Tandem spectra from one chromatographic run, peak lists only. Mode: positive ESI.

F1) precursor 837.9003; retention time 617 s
over 50% | 837.9017
20 to 50% | 833.5588
5 to 20% | 173.0812,774.2102,789.2051,833.2294,833.2684,834.2374,834.9091,836.2510

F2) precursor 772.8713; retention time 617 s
over 50% | 769.1859,769.5279,769.8467,770.5338,771.0398,772.8816
20 to 50% | 725.4838,749.8464,768.8549,770.1927

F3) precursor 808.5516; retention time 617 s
over 50% | 804.5490,804.8709
20 to 50% | 789.2043,789.5460,804.2144,806.5695,808.5428
5 to 20% | 803.8768,805.2193,805.5616

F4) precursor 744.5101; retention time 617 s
over 50% | 740.5070,740.8417,741.1739
20 to 50% | 744.5052
5 to 20% | 725.4879,725.8229,726.1703,740.1701,741.5042,741.8477

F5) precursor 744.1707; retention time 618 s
over 50% | 740.5052,740.8408
20 to 50% | 740.1727,741.1760
5 to 20% | 725.8376,741.5071,741.8494,744.1737
up to 5% | 725.4938,742.1924

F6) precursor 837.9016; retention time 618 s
over 50% | 837.9061
20 to 50% | 833.8883
5 to 20% | 173.0770,789.2049,789.5676,833.5740,835.0803,835.6001,835.9235,836.2530

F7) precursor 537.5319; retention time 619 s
over 50% | 282.2781,537.5367
20 to 50% | 281.2964,283.2824,299.3060
5 to 20% | 185.9603,284.2895,300.3045,477.2832,535.3740

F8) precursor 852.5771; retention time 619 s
over 50% | 852.5765
5 to 20% | 735.4802,774.1888,848.2432,848.6030,849.5986,850.0757,850.3845,850.6000,850.9158

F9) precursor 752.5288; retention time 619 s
over 50% | 749.5038,749.8175,750.1729,750.5113
20 to 50% | 81.0323,117.0886,439.2971,563.3792,726.1613,726.4971

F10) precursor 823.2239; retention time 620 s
over 50% | 823.2281
20 to 50% | 803.8859,818.8694,819.2206
5 to 20% | 769.8571,774.1910,774.5297,804.2057,819.5616,821.5670

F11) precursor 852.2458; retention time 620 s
over 50% | 852.2434
20 to 50% | 850.5970
5 to 20% | 117.0975,722.5308,725.8372,793.2305,847.8906,848.5828,848.6439,849.5807

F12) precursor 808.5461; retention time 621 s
over 50% | 808.5472
20 to 50% | 804.2019,804.5452,804.8766,806.5659
5 to 20% | 725.4863,725.8228,788.8701,805.2035,805.5607

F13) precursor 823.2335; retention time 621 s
over 50% | 823.2285
20 to 50% | 821.5677
5 to 20% | 740.5076,769.5018,774.2029,818.8939,819.2130,819.5821,819.7212,819.9055

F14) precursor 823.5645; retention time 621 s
over 50% | 823.5649
5 to 20% | 396.2846,769.5167,769.8629,774.5210,819.2352,819.5681,820.5736,821.2408,821.5599

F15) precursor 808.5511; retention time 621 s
over 50% | 808.5521
20 to 50% | 789.2023,804.2142,804.5425,804.8806,806.5717
5 to 20% | 742.0139,805.2235,805.8795,806.0797

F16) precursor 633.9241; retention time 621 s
over 50% | 631.4647,633.9241
20 to 50% | 387.2310,493.3183,619.1280,630.4492,630.6649,630.9534,631.5361,632.4143

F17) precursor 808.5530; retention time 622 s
over 50% | 808.5529
20 to 50% | 804.5595
5 to 20% | 725.8317,783.5282,804.1982,804.8887,805.5526,806.0579,806.5681,806.9028

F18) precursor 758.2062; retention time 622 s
over 50% | 754.8495,755.1834,755.5366,755.8557
20 to 50% | 437.7877,547.3654,754.5048,756.4706,756.5042,758.2034

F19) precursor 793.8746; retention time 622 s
over 50% | 789.8752,790.2012,793.8788
20 to 50% | 774.1915,774.8527,789.5411,790.5363
5 to 20% | 740.1667,740.8398,774.5342

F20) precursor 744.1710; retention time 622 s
over 50% | 740.1741,740.5043,740.8370
20 to 50% | 741.1722,744.1683
5 to 20% | 725.8351,726.1630,741.5096,741.8470,742.1754

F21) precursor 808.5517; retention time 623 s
over 50% | 808.5527
20 to 50% | 804.2144,804.5532
5 to 20% | 117.0933,726.1739,788.8736,804.8646,805.5480,806.5743,806.8826

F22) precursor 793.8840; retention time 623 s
over 50% | 789.8713,790.2062
20 to 50% | 774.1807,774.5354,774.8600,789.5478,790.5471
5 to 20% | 496.3090,725.8339,775.2083

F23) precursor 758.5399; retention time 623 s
over 50% | 754.8517,755.1843,755.5175
20 to 50% | 197.1131,398.2552,438.2926,725.8248,737.5071,756.5112,756.8399

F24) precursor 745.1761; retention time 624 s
over 50% | 745.1762
5 to 20% | 725.4919,725.8268,741.1735,742.5211
up to 5% | 99.0787,233.1756,703.7220,741.5103,743.5298

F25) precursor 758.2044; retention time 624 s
over 50% | 754.5079,754.8542,755.1837,755.5060
20 to 50% | 301.2037,737.4969,750.5138,755.5461,756.0217
5 to 20% | 87.0469

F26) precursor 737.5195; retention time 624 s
over 50% | 175.1344,734.8353,735.1732,735.5036,735.8464
20 to 50% | 99.0767,108.0881,733.5311,734.0259,734.5296

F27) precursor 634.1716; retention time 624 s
over 50% | 630.9557,634.1725
20 to 50% | 123.0433,155.1817,619.0179,631.4114
5 to 20% | 328.8695,330.1979,493.2475,558.4648

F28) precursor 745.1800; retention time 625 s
over 50% | 745.1777
5 to 20% | 725.4928,725.8201,741.5151
up to 5% | 175.1326,248.1660,726.1669,726.4945,741.1732,743.5087

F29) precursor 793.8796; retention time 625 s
over 50% | 789.8730,793.8808
20 to 50% | 789.5439,790.2059
5 to 20% | 740.5102,744.8419,774.2010,774.8588,790.5392,791.5436

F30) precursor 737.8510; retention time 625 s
over 50% | 734.8315,735.1564,735.4962,735.8338
20 to 50% | 115.0789,387.2305,554.8809,612.9161,677.4549,734.0289
